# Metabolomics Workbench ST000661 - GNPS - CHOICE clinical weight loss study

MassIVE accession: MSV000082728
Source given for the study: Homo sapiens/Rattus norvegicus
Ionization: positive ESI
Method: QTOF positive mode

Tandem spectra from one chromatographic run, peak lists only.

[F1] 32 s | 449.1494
# M/Z|Height
449.1477|656
433.2015|45
393.0858|999
389.1887|32
389.1107|16
387.1584|11
359.2020|10
337.0236|516
260.9907|24
254.9709|47
233.0019|18
227.0572|18
195.0385|26
175.0137|12
163.0142|29
147.1147|11
141.0666|38
116.9683|13
83.0480|11

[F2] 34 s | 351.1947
# M/Z|Height
351.1942|999
291.0643|56
270.3039|18
59.0613|38

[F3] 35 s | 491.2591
# M/Z|Height
491.2596|999
449.1392|54
431.0502|185
414.1924|26
409.1537|52
401.1751|128
394.0854|76
388.1933|25
297.2261|22
297.2091|22
297.1836|110
237.1054|39
195.0416|220
59.0632|229

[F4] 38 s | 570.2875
# M/Z|Height
570.2881|771
376.2587|24
195.0357|999
152.9890|11
134.9797|22
116.9686|136

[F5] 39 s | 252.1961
# M/Z|Height
252.1952|999
235.1990|11
235.1661|156
234.1876|216
211.1120|46
210.1597|10
208.1695|20
196.0601|39
192.1737|29
190.1586|246
169.0957|73
166.1211|36
153.1372|17
151.0897|71
132.0813|16
126.0632|8
101.0616|28
98.0751|21
98.0635|135
95.0506|7
82.0685|95
80.0516|268
68.0519|26

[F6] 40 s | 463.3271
# M/Z|Height
463.3265|574
446.1304|113
385.9881|105
376.2875|324
376.2590|999
88.0766|126

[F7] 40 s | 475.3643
# M/Z|Height
475.3633|999
423.3224|23
415.2417|39
415.2075|277
389.1776|22
376.2849|7
376.2586|595
358.2474|32
275.1763|13
119.0883|17
100.1148|112
60.0667|9
59.0651|15

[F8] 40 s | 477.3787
# M/Z|Height
477.3744|999
460.2884|72
417.1558|34
376.2553|584
293.1847|29
195.0375|70
102.1293|447
102.0919|42
101.0718|25
60.0825|13

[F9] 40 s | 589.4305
# M/Z|Height
529.2952|149
529.1183|99
509.3129|97
395.0773|86
395.0654|322
376.2578|649
214.2001|156
214.1806|999
214.1552|158
201.0417|76
155.1100|155
154.1211|262

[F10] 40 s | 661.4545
# M/Z|Height
661.4454|999
601.2341|35
601.1684|209
527.1570|228
409.1862|29
286.2256|120
286.1973|216
285.2051|144
268.1902|679
265.1672|46
226.1392|64
208.1336|92
177.1095|57
133.0843|16
89.0618|54

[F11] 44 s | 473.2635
# M/Z|Height
473.2641|999
413.1018|11
195.0378|106
59.0648|307

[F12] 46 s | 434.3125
# M/Z|Height
434.3123|999
389.1974|32
376.2798|13
376.2597|29
333.1755|34
333.1375|25
195.0336|10
175.0175|12
147.1143|6
98.9860|9
59.0651|177

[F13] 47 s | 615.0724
# M/Z|Height
615.0725|999
613.1296|30
609.3967|201
585.3947|14
572.0182|38
397.2413|10
353.2197|14
345.7453|11
323.7324|14
321.2421|12
309.1917|14
277.2179|67
265.1644|25
233.1900|34
221.1389|36
219.1209|12
199.1245|11
177.1123|64
175.0970|17
165.0915|28
155.0986|10
147.0792|13
133.0864|110
131.0719|16
121.0660|20
89.0609|70
87.0461|14
57.0734|23

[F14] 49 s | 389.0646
# M/Z|Height
389.0645|51
371.0547|157
329.0068|17
195.0358|999
152.9892|34
134.9783|51
116.9684|359

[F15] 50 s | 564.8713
# M/Z|Height
564.8687|999
560.6081|583
371.0523|475
277.2151|231
233.1871|47
177.1114|123
133.0981|71
133.0851|142
89.0617|247

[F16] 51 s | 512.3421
# M/Z|Height
512.3413|999
506.6690|697
495.2249|293
471.1239|215
453.1822|35
452.1543|490
333.1319|60
233.1901|138
177.1117|226
165.1021|21
155.0992|21
149.0950|80
147.0771|60
133.0855|354
121.0573|36
89.0605|93
57.0797|37
57.0759|31

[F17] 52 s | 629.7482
# M/Z|Height
629.7485|999
627.7666|23
624.0710|178
622.0891|19
586.7294|12
586.6948|42
541.3826|13
429.2418|14
323.7290|13
321.2418|31
309.1937|12
277.2180|51
265.1602|15
243.1502|14
233.1917|32
221.1391|46
219.1223|13
199.1250|14
177.1122|93
175.0979|18
165.0906|21
133.0867|109
131.0686|22
121.0648|23
102.0679|13
89.0614|64
87.0464|16
57.0733|18

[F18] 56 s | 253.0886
# M/Z|Height
253.0900|77
223.1256|25
209.1917|20
195.0357|999
191.1782|12
177.0246|22
159.0167|25
153.1285|10
152.9891|30
141.0934|20
134.9783|67
116.9683|981
114.9503|33
88.9368|46
59.0639|480

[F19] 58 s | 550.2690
# M/Z|Height
550.2697|999
533.2545|8
494.2066|350
453.1498|11
449.1491|314
393.1201|10
393.0906|160
337.0240|30
272.2599|25
260.9979|25
102.0898|18

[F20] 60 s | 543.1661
# M/Z|Height
543.1698|999
487.1300|32
487.1064|332
393.0843|174
349.1564|22
337.0332|54
337.0112|11
272.2609|29
272.2505|29

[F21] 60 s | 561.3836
# M/Z|Height
561.3806|999
552.8679|327
547.3210|46
496.8138|44
441.1519|14
277.2123|16
213.1090|76
195.0605|9
195.0339|36
177.1348|26
177.1160|39
133.0940|23
133.0828|34
133.0651|15
131.0696|15
121.0646|32
89.0627|12
87.0474|18
57.0807|15
57.0729|15

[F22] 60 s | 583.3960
# M/Z|Height
583.3929|999
574.8800|237
565.0956|101
547.4333|12
518.8087|97
501.2697|12
426.1245|33
389.0650|214
371.0555|241
329.0113|82
315.1801|38
277.2173|142
233.1882|49
221.1623|8
221.1323|47
209.1114|23
195.0350|410
177.1126|53
155.0954|20
146.0966|19
133.0846|79
121.0687|59
116.9674|32
89.0602|72
87.0473|20
57.0745|28

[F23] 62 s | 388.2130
# M/Z|Height
371.2354|304
371.2127|897
371.1938|369
335.2983|96
328.0960|48
315.1341|999
231.0701|120
194.0505|73
175.0159|226
163.0847|67
133.0857|30
129.0509|60
57.0699|60

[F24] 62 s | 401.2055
# M/Z|Height
341.0950|667
289.0738|123
207.1124|104
119.0496|79
59.0642|999

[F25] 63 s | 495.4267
# M/Z|Height
495.4257|999
486.8236|348
430.7772|164
321.2397|94
233.1860|161
206.0612|38
195.0362|147
133.0898|121
121.0651|145
59.0629|315
57.0756|70

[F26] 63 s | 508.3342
# M/Z|Height
508.3309|280
449.1540|105
393.0834|49
309.1877|44
272.2566|999
237.0837|77
195.0559|139
116.9687|54

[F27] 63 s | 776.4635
# M/Z|Height
776.4715|385
695.1020|57
434.2395|23
272.2588|999

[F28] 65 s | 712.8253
# M/Z|Height
712.8260|999
608.9032|5
602.8592|56
394.9152|145
392.9153|161
362.3232|24
284.9634|22
284.9417|53
282.9445|73
267.1786|14
208.9762|6
174.9901|9
174.9789|23
172.9970|6
172.9762|203
137.0005|54

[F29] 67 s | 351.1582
# M/Z|Height
351.1571|236
333.2828|37
332.9932|25
295.0963|35
277.1069|79
277.0863|999
268.1317|45
267.1544|33
259.0797|307
233.0869|52
233.0619|291
232.9837|42
231.0790|202
230.9666|31
221.0951|91
215.0795|50
205.0600|29
203.0842|49
197.1272|38
196.1172|38
195.0353|152
193.0652|654
175.0115|36
149.0256|179
148.8901|67
146.8724|25
133.0282|55
120.9937|30

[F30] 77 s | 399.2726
# M/Z|Height
339.0325|49
338.9731|47
299.1615|999
243.1008|44
225.0926|48
199.0730|687
145.1225|20
143.0098|72
124.9981|28
101.0979|94
98.9855|64
83.0890|23
57.0741|77
55.0636|17
55.0571|20

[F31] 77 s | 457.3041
# M/Z|Height
457.3065|999
399.2581|233
396.9973|87
337.2073|54
59.0794|62
59.0637|224

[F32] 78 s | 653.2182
# M/Z|Height
591.1478|418
541.1923|999
195.1221|120
184.0704|233
177.1090|114
59.0641|836

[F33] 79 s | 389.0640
# M/Z|Height
389.0645|42
371.0547|184
329.0077|12
195.0357|999
152.9886|19
134.9783|45
116.9683|307

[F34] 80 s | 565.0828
# M/Z|Height
565.0839|63
371.0537|999
369.9016|15
353.0443|27
329.0075|125
310.9956|35
268.9500|28
195.0354|230
116.9697|22

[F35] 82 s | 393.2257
# M/Z|Height
393.2205|242
376.2617|869
310.1622|101
293.0069|37
292.1646|160
232.9778|88
217.0183|21
199.1429|30
195.0531|20
195.0304|100
167.0328|19
149.0222|999
115.0786|77
113.1311|15
69.0729|24
57.0710|11

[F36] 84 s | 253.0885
# M/Z|Height
253.0897|102
195.0361|999
152.9894|40
134.9774|55
116.9686|753
114.9526|44
88.9375|29
59.0639|436

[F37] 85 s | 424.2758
# M/Z|Height
230.2482|999
195.0364|37
167.0192|69
127.0868|15
116.9673|29

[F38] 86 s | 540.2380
# M/Z|Height
540.2418|422
497.2330|29
497.2036|148
479.1884|999
343.1871|184
195.0344|12
192.9573|27

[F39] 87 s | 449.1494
# M/Z|Height
449.1444|659
393.0879|999
346.9276|122
337.0270|444
255.0054|274
195.0364|91
175.0174|87
163.0155|21
116.9680|159
83.0574|60

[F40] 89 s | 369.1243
# M/Z|Height
369.1240|505
327.0791|999
326.0361|44
309.1730|65
268.1657|100
267.1612|27
233.0580|28
233.0377|66
228.0893|28
197.1302|17
195.0334|29
153.0696|46
152.0636|66
77.0422|27

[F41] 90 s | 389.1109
# M/Z|Height
371.0529|194
329.0064|14
195.0360|999
152.9893|22
134.9786|41
116.9685|317

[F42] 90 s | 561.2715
# M/Z|Height
561.2727|497
544.2177|50
501.3732|48
501.2722|48
501.1774|19
501.1364|38
501.1143|19
479.1627|65
451.1629|999
395.1008|300
367.2744|65
367.2068|25
339.0543|39
333.1696|23
231.0842|26
217.0235|13
195.0362|52
165.0312|81
149.0280|10

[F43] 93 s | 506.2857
# M/Z|Height
506.2803|379
489.3487|77
489.2285|225
471.2550|76
465.1748|157
465.1395|75
446.2185|18
446.1947|147
445.2194|74
365.2702|999
263.2376|14
249.1245|27
249.0899|14
195.0459|24
195.0361|12
184.0725|35
163.0720|22
105.0698|45
59.0604|22

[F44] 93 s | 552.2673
# M/Z|Height
511.2155|406
509.2290|999
463.2419|386
451.1711|635
426.1549|222
411.2512|340
389.2722|71
367.2849|206
355.0848|203
195.0381|100
184.0710|162
164.0082|199

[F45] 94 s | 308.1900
# M/Z|Height
291.2469|156
285.1768|161
267.1626|999
266.1555|75
252.1933|55
240.2581|34
240.2320|362
195.0368|48
136.0727|53
110.9761|12

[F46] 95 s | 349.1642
# M/Z|Height
349.1667|212
314.9373|48
308.1997|38
285.1738|117
267.1641|999
267.1022|18
247.9556|25
211.1000|16
195.0872|30
195.0366|30
163.1181|27
162.1124|94
146.8726|13
144.1001|39
119.0907|96
118.0844|71
116.9700|12
116.0693|17
103.0966|16
56.9685|12

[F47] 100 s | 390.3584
# M/Z|Height
390.3565|999
372.0570|277
370.8606|8
355.2854|16
348.2454|8
346.3284|12
334.2194|7
196.0396|584
195.8674|8
195.0350|563
177.0253|11
153.9936|15
152.9881|16
135.9836|23
134.9780|42
120.1024|44
117.9712|121
116.9684|261
102.0922|15
88.9379|8

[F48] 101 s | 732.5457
# M/Z|Height
732.5463|999
730.2808|10
715.5274|113
714.4750|31
714.2960|21
519.3179|9
518.3097|35
496.3490|26
496.3286|17
417.2379|8
257.2484|6
184.0738|131
177.1119|26
133.0901|31
104.1117|16
89.0602|18

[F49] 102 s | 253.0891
# M/Z|Height
253.0898|78
195.0354|999
177.0229|15
152.9888|27
134.9796|69
116.9681|816
114.9542|34
88.9372|19
59.0641|470
58.8875|19

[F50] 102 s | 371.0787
# M/Z|Height
353.0422|84
329.0085|351
310.9934|144
293.1801|80
293.0067|53
268.9496|121
195.9177|22
195.0358|999
184.8537|160
134.9805|71
129.0581|53
118.9880|50
116.9689|618
88.9392|29
73.0465|13
59.0631|45

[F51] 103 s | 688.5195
# M/Z|Height
688.5171|999
671.4932|263
646.3618|58
603.3718|37
505.3476|68
496.3372|170
434.0348|48
353.2303|29
300.2868|92
184.0735|227
177.1116|20
133.0876|148
117.0869|25
71.0904|19
